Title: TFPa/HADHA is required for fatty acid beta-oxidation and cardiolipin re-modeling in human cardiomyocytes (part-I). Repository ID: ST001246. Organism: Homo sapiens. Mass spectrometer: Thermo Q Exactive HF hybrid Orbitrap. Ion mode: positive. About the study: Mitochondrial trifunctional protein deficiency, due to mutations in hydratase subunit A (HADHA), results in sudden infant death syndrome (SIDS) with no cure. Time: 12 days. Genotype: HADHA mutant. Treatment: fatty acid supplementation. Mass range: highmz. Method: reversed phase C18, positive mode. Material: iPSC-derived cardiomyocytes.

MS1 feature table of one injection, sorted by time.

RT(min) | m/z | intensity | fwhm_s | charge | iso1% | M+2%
6.53 | 1957.539 | 7.2e4 | 4 | 1 | 112 | -
6.53 | 1690.359 | 7.0e4 | 3 | - | - | -
6.53 | 1706.350 | 6.9e4 | 3 | - | - | -
6.53 | 1268.472 | 6.5e4 | 6 | - | - | -
6.53 | 1920.029 | 6.5e4 | 2 | - | - | -
6.53 | 1327.871 | 6.3e4 | 4 | - | - | -
6.54 | 1498.156 | 8.5e4 | 3 | 1 | 84 | -
6.54 | 1437.141 | 8.4e4 | 6 | - | - | -
6.54 | 1561.299 | 8.2e4 | 4 | 1 | 77 | -
6.54 | 1276.991 | 5.6e4 | 3 | - | - | -
6.54 | 1702.303 | 4.2e4 | 3 | 1 | 126 | -
6.54 | 1234.465 | 1.4e5 | 6 | 2 | 101 | -
6.54 | 1589.749 | 1.2e5 | 7 | - | - | -
6.54 | 1239.500 | 1.1e5 | 4 | 2 | 115 | -
6.54 | 1947.568 | 6.9e4 | 4 | 2 | 187 | -
6.54 | 1681.339 | 6.6e4 | 3 | - | - | -
6.54 | 1209.436 | 6.2e4 | 4 | - | - | -
6.55 | 1539.219 | 6.7e5 | 6 | 1 | 99 | 66
6.55 | 1594.788 | 5.4e5 | 5 | 2 | 185 | -
6.55 | 1596.807 | 5.2e5 | 4 | 1 | 36 | -
6.55 | 1596.193 | 4.4e5 | 3 | 1 | 124 | 62
6.55 | 1573.259 | 3.7e5 | 5 | - | - | -
6.55 | 1593.782 | 3.4e5 | 5 | - | - | -
6.55 | 1231.515 | 3.3e5 | 4 | 2 | 80 | -
6.55 | 1609.257 | 3.1e5 | 4 | 1 | 52 | -
6.55 | 1551.150 | 3.1e5 | 5 | - | - | -
6.55 | 1487.163 | 3.0e5 | 7 | 1 | 44 | 21
6.55 | 1984.085 | 2.6e5 | 4 | 1 | 79 | -
6.55 | 1357.893 | 2.6e5 | 4 | 1 | 84 | 38
6.55 | 1619.792 | 2.4e5 | 7 | 1 | 70 | 42
6.55 | 1984.589 | 2.4e5 | 4 | 1 | 64 | 50
6.55 | 1537.179 | 2.3e5 | 5 | 1 | 76 | -
6.55 | 1218.506 | 2.2e5 | 4 | 2 | 101 | -
6.55 | 1959.572 | 1.9e5 | 4 | 1 | 95 | -
6.55 | 1626.609 | 1.8e5 | 4 | 1 | 97 | 55
6.55 | 1653.817 | 1.7e5 | 6 | 2 | 152 | -
6.55 | 1998.109 | 1.5e5 | 5 | 2 | 124 | -
6.55 | 1971.081 | 1.5e5 | 5 | 2 | 133 | -
6.55 | 1601.751 | 1.3e5 | 6 | - | - | -
6.55 | 1981.067 | 1.2e5 | 5 | 2 | 120 | -
6.55 | 1678.325 | 1.0e5 | 3 | 1 | 148 | -
6.55 | 1634.762 | 9.7e4 | 6 | - | - | -
6.55 | 1247.984 | 9.2e4 | 3 | - | - | -
6.55 | 1222.453 | 8.8e4 | 5 | - | - | -
6.55 | 1705.351 | 8.1e4 | 4 | - | - | -
6.55 | 1957.046 | 7.3e4 | 6 | 1 | 99 | -
6.55 | 1504.172 | 7.3e4 | 3 | - | - | -
6.55 | 1657.776 | 6.8e4 | 4 | 2 | 123 | -
6.55 | 1585.725 | 6.5e4 | 6 | - | - | -
6.55 | 1559.272 | 6.5e4 | 3 | - | - | -
6.55 | 1222.953 | 5.8e4 | 4 | - | - | -
6.56 | 1636.349 | 6.4e5 | 4 | 1 | 96 | -
6.56 | 1624.849 | 6.2e5 | 5 | 2 | 170 | -
6.56 | 1628.789 | 4.4e5 | 4 | 1 | 69 | -
6.56 | 1581.279 | 4.4e5 | 4 | 1 | 88 | 98
6.56 | 1640.803 | 4.1e5 | 5 | 2 | 145 | -
6.56 | 1640.323 | 3.0e5 | 2 | - | - | -
6.56 | 1582.790 | 2.9e5 | 4 | 2 | 148 | -
6.56 | 1617.296 | 2.8e5 | 3 | 2 | 127 | -
6.56 | 1554.183 | 2.4e5 | 3 | 1 | 74 | 51
6.56 | 1643.287 | 2.1e5 | 6 | 1 | 61 | -
6.56 | 1987.111 | 1.9e5 | 4 | 1 | 126 | 93
6.56 | 1633.784 | 1.9e5 | 5 | - | - | -
6.56 | 1993.068 | 1.8e5 | 5 | 2 | 155 | -
6.56 | 1987.621 | 1.8e5 | 4 | 2 | 136 | -
6.56 | 1578.184 | 1.7e5 | 2 | 1 | 81 | 58
6.56 | 1959.078 | 1.7e5 | 4 | 1 | 87 | -
6.56 | 1586.741 | 1.6e5 | 4 | - | - | -
6.56 | 1603.780 | 1.4e5 | 4 | 1 | 137 | -
6.56 | 1614.778 | 1.4e5 | 3 | 1 | 146 | -
6.56 | 1977.123 | 1.3e5 | 4 | 1 | 121 | -
6.56 | 1600.591 | 1.3e5 | 4 | 1 | 111 | -
6.56 | 1980.568 | 1.1e5 | 4 | 1 | 129 | -
6.56 | 1235.471 | 1.1e5 | 6 | 2 | 88 | -
6.56 | 1677.829 | 1.1e5 | 4 | - | - | -
6.56 | 1493.233 | 1.1e5 | 4 | 1 | 80 | 46
6.56 | 1646.319 | 1.1e5 | 3 | - | - | -
6.56 | 1963.586 | 9.5e4 | 2 | - | - | -
6.56 | 1575.731 | 9.3e4 | 7 | - | - | -
6.56 | 1937.077 | 8.3e4 | 3 | 2 | 117 | -
6.56 | 1516.219 | 7.1e4 | 3 | - | - | -
6.56 | 1956.548 | 6.6e4 | 4 | - | - | -
6.57 | 1627.556 | 2.9e5 | 4 | - | - | -
6.57 | 1570.790 | 1.2e5 | 4 | - | - | -
6.57 | 1643.796 | 1.2e5 | 5 | - | - | -
6.57 | 1612.750 | 1.0e5 | 6 | 1 | 78 | -
6.57 | 1659.288 | 9.2e4 | 5 | - | - | -
6.57 | 1238.991 | 7.8e4 | 4 | - | - | -
6.57 | 1679.824 | 5.9e4 | 3 | 2 | 311 | -
6.58 | 1226.489 | 1.3e5 | 4 | 2 | 103 | -
6.58 | 1221.457 | 9.6e4 | 3 | 2 | 90 | -
6.59 | 1622.839 | 5.7e5 | 4 | 1 | 85 | -
6.59 | 1616.261 | 3.9e5 | 6 | - | - | -
6.59 | 1611.842 | 3.5e5 | 4 | 1 | 61 | -
6.59 | 1627.786 | 3.0e5 | 5 | - | - | -
6.59 | 1581.782 | 2.7e5 | 4 | - | - | -
6.59 | 1655.235 | 1.9e5 | 7 | 1 | 103 | -
6.59 | 1632.807 | 1.9e5 | 5 | - | - | -
6.59 | 1986.097 | 1.4e5 | 5 | - | - | -
6.59 | 1664.813 | 1.3e5 | 4 | 2 | 137 | -
